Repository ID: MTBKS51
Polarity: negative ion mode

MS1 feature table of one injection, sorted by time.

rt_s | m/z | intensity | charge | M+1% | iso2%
1047 | 1441.034 | 2.8e1 | - | - | -
1047 | 1071.774 | 2.8e1 | - | - | -
1048 | 1143.835 | 6.3e1 | - | - | -
1048 | 846.622 | 5.7e1 | - | - | -
1048 | 1145.836 | 5.5e1 | - | - | -
1048 | 1132.866 | 5.5e1 | - | - | -
1048 | 1198.906 | 4.9e1 | - | - | -
1048 | 1066.785 | 4.5e1 | - | - | -
1048 | 1164.874 | 4.1e1 | - | - | -
1048 | 882.733 | 3.7e1 | - | - | -
1048 | 871.654 | 3.5e1 | - | - | -
1048 | 941.715 | 3.4e1 | - | - | -
1048 | 1176.891 | 3.4e1 | - | - | -
1048 | 1059.806 | 3.1e1 | - | - | -
1048 | 1162.854 | 6.5e1 | - | - | -
1048 | 1239.897 | 5.1e1 | - | - | -
1048 | 918.681 | 4.7e1 | - | - | -
1048 | 1159.855 | 4.3e1 | - | - | -
1048 | 1045.771 | 2.9e1 | - | - | -
1048 | 531.438 | 2.2e1 | - | - | -
1048 | 848.616 | 2.0e1 | - | - | -
1049 | 874.675 | 3.4e1 | - | - | -
1049 | 920.696 | 3.1e1 | - | - | -
1049 | 992.747 | 2.7e1 | - | - | -
1049 | 263.167 | 2.0e1 | - | - | -
1049 | 777.571 | 1.6e1 | - | - | -
1049 | 889.685 | 5.2e1 | - | - | -
1049 | 983.781 | 5.1e1 | - | - | -
1049 | 1037.761 | 3.6e1 | - | - | -
1049 | 982.780 | 3.0e1 | - | - | -
1049 | 1023.779 | 2.9e1 | - | - | -
1049 | 1352.010 | 2.6e1 | - | - | -
1050 | 1161.853 | 6.4e1 | - | - | -
1050 | 967.786 | 6.1e1 | - | - | -
1050 | 1127.859 | 5.7e1 | - | - | -
1050 | 996.797 | 5.1e1 | - | - | -
1050 | 923.717 | 5.1e1 | - | - | -
1050 | 1253.880 | 4.6e1 | - | - | -
1050 | 882.720 | 4.3e1 | - | - | -
1050 | 924.738 | 4.1e1 | - | - | -
1050 | 1223.868 | 4.1e1 | - | - | -
1050 | 395.264 | 3.4e1 | - | - | -
1050 | 957.718 | 3.0e1 | - | - | -
1050 | 1164.848 | 2.8e1 | - | - | -
1050 | 1354.014 | 2.8e1 | - | - | -
1050 | 1003.763 | 2.0e1 | - | - | -
1050 | 1185.910 | 1.5e1 | - | - | -
1050 | 1078.813 | 6.5e1 | - | - | -
1050 | 1036.792 | 6.3e1 | - | - | -
1050 | 1128.838 | 5.1e1 | - | - | -
1050 | 1146.861 | 4.5e1 | - | - | -
1050 | 1226.909 | 4.4e1 | - | - | -
1050 | 914.696 | 2.8e1 | - | - | -
1051 | 1151.849 | 5.4e1 | - | - | -
1051 | 943.720 | 4.5e1 | - | - | -
1052 | 711.516 | 6.3e1 | - | - | -
1052 | 1211.885 | 4.4e1 | - | - | -
1052 | 1175.875 | 4.1e1 | 1 | 74 | -
1052 | 1130.847 | 3.6e1 | - | - | -
1052 | 1439.032 | 1.7e1 | - | - | -
1052 | 1179.857 | 5.7e1 | - | - | -
1052 | 1056.780 | 4.8e1 | - | - | -
1053 | 913.730 | 3.0e1 | - | - | -
1053 | 1213.906 | 2.9e1 | - | - | -
1053 | 932.687 | 2.5e1 | - | - | -
1053 | 713.529 | 4.8e1 | - | - | -
1053 | 1079.790 | 4.6e1 | - | - | -
1053 | 201.863 | 2.2e1 | - | - | -
1054 | 1440.036 | 3.9e1 | - | - | -
1054 | 913.690 | 3.8e1 | - | - | -
1054 | 125.929 | 3.6e1 | - | - | -
1054 | 1048.794 | 3.5e1 | - | - | -
1054 | 1353.017 | 3.4e1 | - | - | -
1054 | 1191.833 | 2.4e1 | - | - | -
1054 | 1007.774 | 4.6e1 | - | - | -
1054 | 764.575 | 3.6e1 | - | - | -
1054 | 765.590 | 2.6e1 | - | - | -
1054 | 225.801 | 2.3e1 | - | - | -
1055 | 1117.828 | 6.3e1 | - | - | -
1055 | 1087.824 | 4.6e1 | - | - | -
1055 | 1058.789 | 4.2e1 | - | - | -
1055 | 1339.030 | 3.0e1 | - | - | -
1055 | 125.905 | 6.5e1 | - | - | -
1055 | 1014.807 | 5.7e1 | - | - | -
1055 | 1090.851 | 4.8e1 | - | - | -
1055 | 1094.855 | 4.0e1 | - | - | -
1055 | 1217.860 | 3.6e1 | - | - | -
1055 | 221.806 | 2.9e1 | - | - | -
1055 | 1183.814 | 2.8e1 | - | - | -
1056 | 294.808 | 5.2e1 | - | - | -
1056 | 1240.888 | 4.5e1 | - | - | -
1056 | 1051.796 | 5.4e1 | - | - | -
1056 | 964.743 | 3.1e1 | - | - | -
1056 | 911.719 | 3.1e1 | - | - | -
1056 | 1071.773 | 3.0e1 | - | - | -
1056 | 221.867 | 2.5e1 | - | - | -
1057 | 981.791 | 5.9e1 | - | - | -
1057 | 219.871 | 2.8e1 | - | - | -
1057 | 883.743 | 2.6e1 | - | - | -
1057 | 968.789 | 2.4e1 | - | - | -
1057 | 1076.784 | 1.9e1 | - | - | -
1057 | 1141.833 | 6.5e1 | - | - | -
1057 | 1177.857 | 4.6e1 | - | - | -
1057 | 952.787 | 4.5e1 | - | - | -
1057 | 1079.812 | 3.6e1 | - | - | -
1057 | 715.516 | 2.3e1 | - | - | -
1057 | 718.957 | 1.7e1 | - | - | -
1058 | 1128.825 | 5.5e1 | - | - | -
1058 | 672.506 | 5.3e1 | - | - | -
1058 | 485.289 | 4.9e1 | - | - | -
1058 | 130.937 | 4.3e1 | - | - | -
1058 | 691.483 | 6.3e1 | - | - | -
1058 | 817.562 | 6.0e1 | - | - | -
1058 | 991.753 | 4.7e1 | - | - | -
1058 | 1021.780 | 3.4e1 | - | - | -
1058 | 1209.842 | 3.2e1 | - | - | -
1059 | 951.766 | 5.5e1 | - | - | -
1059 | 627.446 | 5.4e1 | - | - | -
1059 | 993.771 | 5.1e1 | - | - | -
1059 | 930.711 | 5.0e1 | - | - | -
1059 | 1157.825 | 4.4e1 | - | - | -
1059 | 1088.808 | 3.6e1 | - | - | -
1059 | 136.897 | 1.9e1 | - | - | -
1059 | 1057.768 | 5.8e1 | - | - | -
1059 | 1094.867 | 4.5e1 | - | - | -
1059 | 1155.833 | 4.4e1 | - | - | -
1059 | 881.727 | 4.4e1 | - | - | -
1059 | 996.794 | 4.2e1 | - | - | -
1059 | 782.631 | 3.3e1 | - | - | -
1059 | 1067.798 | 3.0e1 | - | - | -
1059 | 571.409 | 2.6e1 | - | - | -
1059 | 946.701 | 2.4e1 | - | - | -
1060 | 1047.793 | 5.5e1 | - | - | -
1060 | 144.926 | 4.4e1 | - | - | -
1060 | 438.345 | 2.5e1 | - | - | -
1060 | 1163.862 | 6.3e1 | - | - | -
1060 | 1161.873 | 6.2e1 | - | - | -
1060 | 1212.886 | 5.7e1 | - | - | -
1060 | 1055.769 | 5.5e1 | - | - | -
1060 | 943.735 | 5.5e1 | - | - | -
1060 | 1145.842 | 5.2e1 | - | - | -
1060 | 882.722 | 4.4e1 | - | - | -
1060 | 1158.831 | 4.2e1 | - | - | -
1060 | 992.760 | 3.3e1 | - | - | -
1060 | 1254.919 | 2.9e1 | - | - | -
1060 | 1166.849 | 2.8e1 | - | - | -
1060 | 1227.938 | 2.8e1 | - | - | -
1061 | 799.596 | 3.6e1 | - | - | -
1061 | 1011.778 | 6.3e1 | 1 | 79 | -
1061 | 1128.847 | 6.2e1 | - | - | -
1061 | 1079.798 | 5.9e1 | - | - | -
1061 | 1138.853 | 5.7e1 | - | - | -
1061 | 806.622 | 5.6e1 | - | - | -
1061 | 1142.835 | 5.4e1 | - | - | -
1061 | 781.615 | 4.8e1 | - | - | -
1061 | 1156.826 | 4.7e1 | - | - | -
1061 | 910.723 | 3.5e1 | - | - | -
1061 | 1019.779 | 3.4e1 | - | - | -
1062 | 134.895 | 5.8e1 | - | - | -
1062 | 931.707 | 4.5e1 | - | - | -
1062 | 1253.908 | 4.2e1 | - | - | -
1062 | 1056.754 | 4.1e1 | - | - | -
1062 | 1160.856 | 3.2e1 | - | - | -
1062 | 1217.848 | 3.2e1 | - | - | -
1062 | 815.626 | 2.5e1 | - | - | -
1062 | 1177.878 | 5.6e1 | - | - | -
1062 | 984.785 | 5.2e1 | - | - | -
1062 | 1101.826 | 4.8e1 | - | - | -
1062 | 845.627 | 4.6e1 | - | - | -
1062 | 1234.825 | 3.9e1 | - | - | -
1062 | 1099.821 | 3.5e1 | - | - | -
1062 | 925.703 | 2.9e1 | - | - | -
1062 | 1295.961 | 2.5e1 | - | - | -
1063 | 1144.846 | 5.4e1 | - | - | -
1063 | 1151.857 | 4.9e1 | - | - | -
1063 | 767.644 | 3.7e1 | - | - | -
1063 | 1057.788 | 5.7e1 | - | - | -
1063 | 467.340 | 5.6e1 | - | - | -
1063 | 788.581 | 4.5e1 | - | - | -
1063 | 1209.892 | 4.1e1 | - | - | -
1063 | 994.788 | 3.3e1 | - | - | -
1063 | 971.741 | 3.2e1 | - | - | -
1063 | 1125.850 | 2.9e1 | - | - | -
1063 | 1073.790 | 2.8e1 | - | - | -
1063 | 1206.786 | 2.6e1 | - | - | -
1064 | 1087.818 | 3.8e1 | - | - | -
1064 | 1009.779 | 3.4e1 | - | - | -
1064 | 780.411 | 2.7e1 | - | - | -
1064 | 1353.021 | 2.6e1 | - | - | -
1064 | 1132.875 | 5.8e1 | - | - | -
1064 | 943.742 | 5.4e1 | - | - | -
1064 | 1127.863 | 5.3e1 | - | - | -
1064 | 1440.053 | 4.8e1 | - | - | -
1064 | 199.856 | 4.7e1 | - | - | -
1064 | 1175.871 | 4.1e1 | - | - | -
1064 | 953.774 | 3.0e1 | - | - | -
1065 | 1212.919 | 5.2e1 | - | - | -
1065 | 787.456 | 5.1e1 | - | - | -
1065 | 813.408 | 4.6e1 | - | - | -
1065 | 944.732 | 4.6e1 | - | - | -
